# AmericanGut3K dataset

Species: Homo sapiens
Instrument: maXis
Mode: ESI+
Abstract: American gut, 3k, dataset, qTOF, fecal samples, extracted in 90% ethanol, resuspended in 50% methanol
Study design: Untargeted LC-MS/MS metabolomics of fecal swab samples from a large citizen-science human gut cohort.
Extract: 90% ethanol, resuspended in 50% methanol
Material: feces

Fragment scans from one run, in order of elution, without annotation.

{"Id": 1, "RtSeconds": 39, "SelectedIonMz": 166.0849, "x": [84.9576,102.9674,120.0792,131.0465,143.9912,149.0569,162.0115,166.0831], "RelativeIntensity": [118,63,1000,49,59,53,41,336]}

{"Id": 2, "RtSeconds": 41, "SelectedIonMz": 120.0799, "x": [96.9931,103.0551,109.0005,120.0787], "RelativeIntensity": [127,113,77,1000]}

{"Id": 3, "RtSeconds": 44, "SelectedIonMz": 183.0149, "x": [84.9599,97.9518,97.9675,99.9451,113.9644,131.9716,140.9742,141.9574,148.0022,149.9986,159.9367,159.9689,161.9683,162.9707,172.9564,177.9755], "RelativeIntensity": [172,118,266,69,335,139,82,444,106,69,57,1000,88,48,94,73]}

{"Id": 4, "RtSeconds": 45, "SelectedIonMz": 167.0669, "x": [84.9581,102.9679,105.0304,120.0797,121.0822,124.0906,125.9874,133.9771,143.9958,162.0080,167.0665], "RelativeIntensity": [345,74,40,1000,170,88,78,46,66,115,126]}

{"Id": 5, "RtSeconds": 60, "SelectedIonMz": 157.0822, "x": [97.9887,106.9915,124.9950,134.9406,150.9612,157.0829], "RelativeIntensity": [47,96,168,63,58,1000]}

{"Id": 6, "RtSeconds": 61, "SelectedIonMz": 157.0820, "x": [101.0211,106.9894,117.0643,125.0022,127.0802,129.0672,129.0947,133.9684,141.0507,157.0806], "RelativeIntensity": [79,91,61,82,121,55,82,48,64,1000]}

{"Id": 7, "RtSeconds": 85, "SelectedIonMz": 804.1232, "x": [82.9418,183.0976,184.1050,184.9936,428.8148,472.9344,536.7432,548.7303,625.9222,644.0101,645.0212,709.8453,732.9158,775.5153,778.7612], "RelativeIntensity": [74,1000,50,44,63,113,52,72,59,135,63,41,46,54,44]}

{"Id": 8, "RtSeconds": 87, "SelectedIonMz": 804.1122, "x": [179.0334,183.0702,183.0954,186.0802,187.0629,240.2788,267.1898,317.2086,407.8235,418.2092,468.0233,472.9741,541.0926,544.8094,576.7250,631.4129,632.8094,648.8926,706.0148,719.8160,740.9211,800.8426], "RelativeIntensity": [109,169,1000,70,116,103,66,96,89,76,76,53,89,63,70,96,70,79,132,60,63,63]}

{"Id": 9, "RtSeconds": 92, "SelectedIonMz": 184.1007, "x": [97.9673,98.9708,108.9581,113.9605,114.9704,117.9791,118.9440,121.1020,131.9742,132.9705,134.9933,141.9555,142.9573,148.9574,159.9667,161.9641,165.0816,165.9417,166.0868,184.1045], "RelativeIntensity": [638,312,152,841,159,239,471,232,601,138,203,558,174,152,913,203,188,152,123,1000]}

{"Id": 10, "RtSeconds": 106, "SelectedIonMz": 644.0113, "x": [269.0349,278.2097,338.9512,346.8392,393.9859,428.8902,446.9347,452.7487,467.3415,482.2214,485.4003,489.9560,501.0055,504.9449,505.0067,505.9002,507.8805,510.9121,524.9028,536.8807,540.0976,541.6033,551.8239,569.0372,569.8531,572.8961,579.7781,593.8903,637.9791,640.9989,644.0074], "RelativeIntensity": [58,58,50,97,50,50,50,56,61,83,56,75,83,56,56,50,100,47,122,53,78,58,64,89,47,111,53,64,50,89,1000]}

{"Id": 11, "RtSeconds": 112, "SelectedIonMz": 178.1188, "x": [91.0526,111.0374,114.9654,117.9345,119.0451,119.0877,120.9773,131.0004,135.9432,139.0321,150.0082,154.9475,155.0500,155.9547,158.0404,158.9642,162.9576,167.0238,178.1217], "RelativeIntensity": [79,87,72,47,203,62,74,74,65,57,72,87,77,65,97,42,62,52,1000]}

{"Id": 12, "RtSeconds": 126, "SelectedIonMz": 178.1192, "x": [102.9709,117.0897,119.0010,119.0557,121.0653,129.0700,132.0011,149.0181,154.9543,155.0368,160.0999,166.9894,167.0291,172.9525,178.1216], "RelativeIntensity": [99,67,81,122,67,61,163,93,47,90,93,70,93,70,1000]}

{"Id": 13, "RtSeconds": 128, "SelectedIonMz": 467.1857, "x": [155.0045,173.9931,192.0172,192.8849,227.1916,303.0494,317.0192,320.1519,321.1057,348.2215,353.0488,355.1763,357.0225,380.9958,389.1462,416.5062,423.7919,425.2150,449.1679,465.0997,465.1352,467.1856], "RelativeIntensity": [107,53,67,59,67,59,90,87,87,45,48,65,59,81,62,67,59,67,56,65,90,1000]}

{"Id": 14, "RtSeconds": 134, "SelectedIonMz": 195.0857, "x": [106.0737,133.0839,135.0417,138.0635,138.9419,150.0864,170.9605,172.9945,176.0347,188.9220,195.0873], "RelativeIntensity": [42,40,95,163,59,84,51,40,40,44,1000]}

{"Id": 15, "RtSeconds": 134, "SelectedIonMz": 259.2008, "x": [99.0770,125.0176,129.0709,139.0726,156.1376,157.1410,166.0386,167.0246,205.0849,217.9978,231.0300,234.9533,238.0634,241.1428,243.1382,248.0701,259.2048], "RelativeIntensity": [90,84,60,72,1000,143,75,51,63,54,113,63,179,57,60,78,90]}

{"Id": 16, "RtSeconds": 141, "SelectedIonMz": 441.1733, "x": [139.0040,156.1051,167.9867,186.1140,187.0196,207.0177,207.0528,208.0146,215.1230,222.1759,241.1447,243.0811,248.9709,262.8863,270.0608,277.0228,281.0703,285.0863,287.8204,287.9625,292.0242,297.9901,339.9804,352.8091,363.0259,363.0511,396.2617,403.0175,426.1410,439.2403,441.1710], "RelativeIntensity": [77,148,94,62,45,74,65,65,62,77,88,48,71,68,65,57,94,51,88,48,62,68,74,51,57,51,97,77,60,114,1000]}

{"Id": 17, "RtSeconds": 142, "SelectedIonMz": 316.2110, "x": [81.0698,85.0658,102.0886,103.0917,105.0292,123.1135,128.1025,149.0578,152.9967,166.0203,173.1188,177.0165,184.1666,209.0803,212.1634,213.0000,227.0939,238.8773,259.0735,268.9883,280.1473,281.1100,283.1382,293.0923,297.0820,314.1976,316.2087], "RelativeIntensity": [67,65,313,69,64,34,40,157,41,40,40,41,28,67,41,38,29,33,55,53,48,33,36,34,31,36,1000]}

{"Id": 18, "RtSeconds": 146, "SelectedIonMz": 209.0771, "x": [78.0408,97.9941,124.0381,149.0582,158.9682,159.9858,174.9605,176.9776,183.1117,184.9650,186.9266,194.0150,207.1169,209.0769], "RelativeIntensity": [85,116,99,75,99,112,71,68,92,119,54,109,78,1000]}

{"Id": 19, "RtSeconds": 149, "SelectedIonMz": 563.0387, "x": [271.0373,273.0518,293.0135,293.1342,294.0182,295.0111,295.1178,298.9366,314.9836,345.0017], "RelativeIntensity": [73,43,1000,53,125,191,66,42,43,74]}

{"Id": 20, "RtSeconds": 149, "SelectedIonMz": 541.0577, "x": [116.0261,156.0096,257.1793,269.1292,271.0304,272.0338,273.0296,283.0973,345.0055,351.0511], "RelativeIntensity": [70,526,55,50,1000,182,174,42,61,41]}

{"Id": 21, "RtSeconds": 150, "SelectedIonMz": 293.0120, "x": [97.0620,105.0308,123.1225,148.9656,172.9467,186.0843,193.1388,212.1619,227.1191,229.9996,241.0143,241.0674,251.0385,290.8480,291.1149,291.1653,293.0124], "RelativeIntensity": [58,61,88,43,40,94,67,61,52,92,52,58,47,45,108,47,1000]}

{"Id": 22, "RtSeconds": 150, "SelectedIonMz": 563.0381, "x": [106.0495,267.0613,271.0309,293.0121,294.0146,295.0129,295.1618,311.0279,345.1504,347.1324,389.9731,438.5163,465.0724,490.4410,498.0960,503.9684,513.1039,538.9302,540.4687,561.1851], "RelativeIntensity": [44,43,119,1000,155,102,44,100,41,45,40,49,43,45,41,56,44,40,41,55]}

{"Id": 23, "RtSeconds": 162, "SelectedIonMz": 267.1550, "x": [90.0387,95.0818,118.0265,120.0787,133.0623,136.0402,137.0623,139.0766,146.9967,171.1142,181.0611,191.1038,193.0488,195.1122,197.1073,203.1183,207.9940,220.0787,227.0230,235.0683,240.9387,249.1440,250.1948,253.1194,264.7120,265.1483,267.1537], "RelativeIntensity": [24,26,21,20,24,38,30,19,22,26,25,43,20,26,19,35,22,31,27,26,17,43,22,21,18,49,1000]}

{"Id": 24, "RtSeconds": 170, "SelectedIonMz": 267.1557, "x": [83.0454,115.0575,132.9594,133.0322,136.0416,136.0623,141.0938,149.0997,153.0904,166.0662,167.1008,173.0938,182.0128,189.1214,191.1025,191.1808,195.0186,203.0247,208.0938,209.1151,213.9890,215.0699,215.1026,219.0776,221.1187,223.0313,231.1135,245.0582,249.0242,249.1093,249.1450,250.1177,250.1457,251.1325,265.1394,267.1537], "RelativeIntensity": [32,29,40,42,24,26,46,94,41,54,29,30,37,39,26,26,31,41,31,32,39,34,44,31,29,26,25,25,40,127,49,25,32,50,37,1000]}

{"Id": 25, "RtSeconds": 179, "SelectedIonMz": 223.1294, "x": [117.0713,121.0626,132.0513,135.0407,149.1300,163.1033,177.0611,178.1219,181.9813,190.0267,193.1194,197.0162,198.0188,205.1168,205.2010,206.1881,211.0498,223.1301], "RelativeIntensity": [58,44,55,69,146,49,69,51,55,60,51,69,51,60,42,60,86,1000]}

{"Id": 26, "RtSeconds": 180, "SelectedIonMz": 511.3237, "x": [181.0485,182.0531,267.1555,268.1624,509.2524], "RelativeIntensity": [63,67,1000,156,114]}

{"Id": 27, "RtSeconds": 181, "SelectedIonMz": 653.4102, "x": [87.0403,89.0579,91.0758,133.0837,153.0188,177.1062,179.1134,183.1389,184.1070,231.0665,239.1430,241.9258,264.9506,270.8932,310.1699,324.9794,337.2001,361.1155,370.8282,371.2263,397.2477,442.0582,442.1637,447.1198,477.1275,480.5159,481.0980,491.5849,547.4363,617.1456,619.0798,629.1349,635.3782,636.3910,650.8418,653.4166], "RelativeIntensity": [141,932,131,1000,121,262,116,112,116,189,223,155,107,131,116,112,146,141,116,155,112,150,112,165,189,107,155,112,155,141,116,107,893,146,126,825]}

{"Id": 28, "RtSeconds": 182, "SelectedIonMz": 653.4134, "x": [87.0403,89.0575,133.0856,177.1130,187.0244,193.0950,196.0994,209.0435,237.9988,276.9336,280.9830,335.0198,354.0180,355.0202,381.0174,394.1505,395.1054,405.0210,457.8658,461.1965,472.9258,474.5319,477.1422,494.1169,498.0593,499.5263,503.9449,523.0831,566.6227,578.0854,590.9794,592.6512,608.6078,625.2314,635.3903,653.4099], "RelativeIntensity": [207,200,703,226,258,207,142,155,265,187,142,129,129,226,129,135,336,232,194,135,245,161,168,226,155,258,213,148,187,187,135,142,161,148,1000,846]}

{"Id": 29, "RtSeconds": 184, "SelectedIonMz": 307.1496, "x": [99.0488,100.9866,109.0243,187.1060,193.1175,194.1266,207.0870,210.0544,211.1613,216.1358,218.0019,219.0860,223.1158,227.1948,240.1201,242.1096,245.1478,262.1249,264.0884,275.0870,283.3429,290.9185,291.1895,300.1375,304.9849,305.1308,307.1506], "RelativeIntensity": [106,86,89,76,56,92,109,89,142,125,53,86,56,73,76,53,86,73,83,73,135,56,99,92,53,366,1000]}

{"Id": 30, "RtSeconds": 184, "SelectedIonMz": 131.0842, "x": [86.0954,97.0020,99.0011,104.0044,113.9614,118.9814,129.0708,131.0842], "RelativeIntensity": [127,81,71,114,94,65,78,1000]}

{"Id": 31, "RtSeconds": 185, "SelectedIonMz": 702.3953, "x": [87.0404,123.0562,139.0762,187.0610,227.1143,241.0808,249.1086,273.1201,291.0282,296.0351,336.0029,343.1052,369.7848,384.9446,393.1432,407.0662,463.2548,493.0013,500.0450,505.1523,515.0806,533.8792,535.1174,536.6367,562.6017,569.1425,574.7170,576.9673,596.0602,597.6956,606.8928,611.1417,622.0229,644.0409,698.3776,702.4013], "RelativeIntensity": [155,214,166,134,171,128,144,171,112,128,123,160,160,139,123,123,123,128,123,171,155,219,166,128,150,139,123,134,155,134,118,182,192,123,118,1000]}

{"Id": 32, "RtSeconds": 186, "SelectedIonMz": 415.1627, "x": [105.0275,153.0237,153.0942,166.0228,171.0318,181.1169,189.0419,198.0390,209.0502,227.0599,228.9458,231.0564,231.1019,233.0697,245.0696,246.0796,247.0283,249.1185,253.1352,253.9883,263.0786,264.0787,268.0818,283.0470,291.0458,300.1189,317.1788,319.0867,320.1233,329.1947,339.0487,347.9495,370.6701,377.1457,413.1972,415.1616], "RelativeIntensity": [82,39,48,51,112,49,94,56,44,187,37,51,48,41,749,83,49,37,46,37,871,92,73,44,60,39,63,71,54,53,54,43,51,41,37,1000]}

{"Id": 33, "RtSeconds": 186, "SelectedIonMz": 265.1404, "x": [90.0343,93.0691,126.0987,145.0626,167.9462,170.0932,175.1050,179.0693,181.0543,182.9480,192.0982,199.0059,203.0619,213.1331,237.0418,245.0262,247.0661,248.1653,249.1498,262.0380,263.1225,265.1378], "RelativeIntensity": [75,52,68,48,43,61,59,87,52,71,61,71,57,68,61,75,36,48,100,64,36,1000]}

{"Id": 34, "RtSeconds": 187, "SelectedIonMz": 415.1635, "x": [153.0198,209.0453,227.0583,245.0691,246.0735,263.0798,264.0793,281.0981,413.2195,415.1643], "RelativeIntensity": [67,133,314,498,107,1000,47,67,55,880]}

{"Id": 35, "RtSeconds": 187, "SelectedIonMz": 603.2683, "x": [227.0574,245.0695,246.0710,263.0781,415.1633,416.1671], "RelativeIntensity": [162,313,40,385,1000,206]}

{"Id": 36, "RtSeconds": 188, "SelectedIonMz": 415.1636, "x": [139.0065,153.0246,189.0469,191.0340,197.0625,209.0484,213.0577,223.0757,227.0601,229.0616,245.0693,245.2715,246.0675,263.0797,264.0824,281.0931,289.1254,330.9782,367.1213,399.3828,415.1624], "RelativeIntensity": [26,40,48,35,26,127,30,30,297,32,610,33,39,622,40,55,27,26,27,29,1000]}

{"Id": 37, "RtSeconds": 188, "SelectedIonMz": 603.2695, "x": [209.0489,227.0582,245.0684,246.0740,263.0786,415.1640,416.1723], "RelativeIntensity": [61,157,304,48,273,1000,144]}

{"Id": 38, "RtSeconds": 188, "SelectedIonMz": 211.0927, "x": [98.9814,105.0314,109.0978,119.0747,123.0403,123.1147,147.1153,149.0303,149.0544,167.0574,167.0817,168.9167,175.0751,175.1432,176.1408,178.0574,178.9191,187.0263,187.1246,188.9290,193.1557,195.0578,195.1109,200.0919,211.0918], "RelativeIntensity": [130,37,35,53,44,42,48,40,102,35,67,39,46,49,35,62,42,62,56,56,113,44,81,79,1000]}

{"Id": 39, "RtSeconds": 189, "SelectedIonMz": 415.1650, "x": [106.9362,116.0641,149.0135,150.1646,153.0219,165.0176,166.0346,171.0332,189.0381,201.0352,209.0491,210.9141,211.1596,215.0881,227.0573,245.0680,253.0820,263.0796,264.0830,265.0716,273.0952,277.0583,281.0915,285.0281,286.0294,301.1373,305.1469,320.1560,340.9069,341.9378,357.9262,359.2263,385.0291,387.1709,413.1695,415.1639], "RelativeIntensity": [51,42,57,59,46,36,55,38,42,40,187,76,59,40,305,663,53,655,107,40,74,44,42,53,69,48,40,61,59,46,55,36,40,46,74,1000]}

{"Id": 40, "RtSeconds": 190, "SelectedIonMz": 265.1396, "x": [81.0697,97.0444,109.0646,128.0559,131.0850,133.0510,144.0554,148.8968,151.0345,151.0736,171.0331,173.0544,176.0770,185.0413,189.0455,191.1063,193.0786,205.0495,209.1141,224.8771,229.1400,232.0445,238.9758,248.8347,249.0717,249.1511,249.2744,250.1091,265.1399], "RelativeIntensity": [51,51,47,32,40,34,42,37,37,61,34,52,34,54,32,39,64,40,91,44,96,51,52,52,37,32,40,51,1000]}
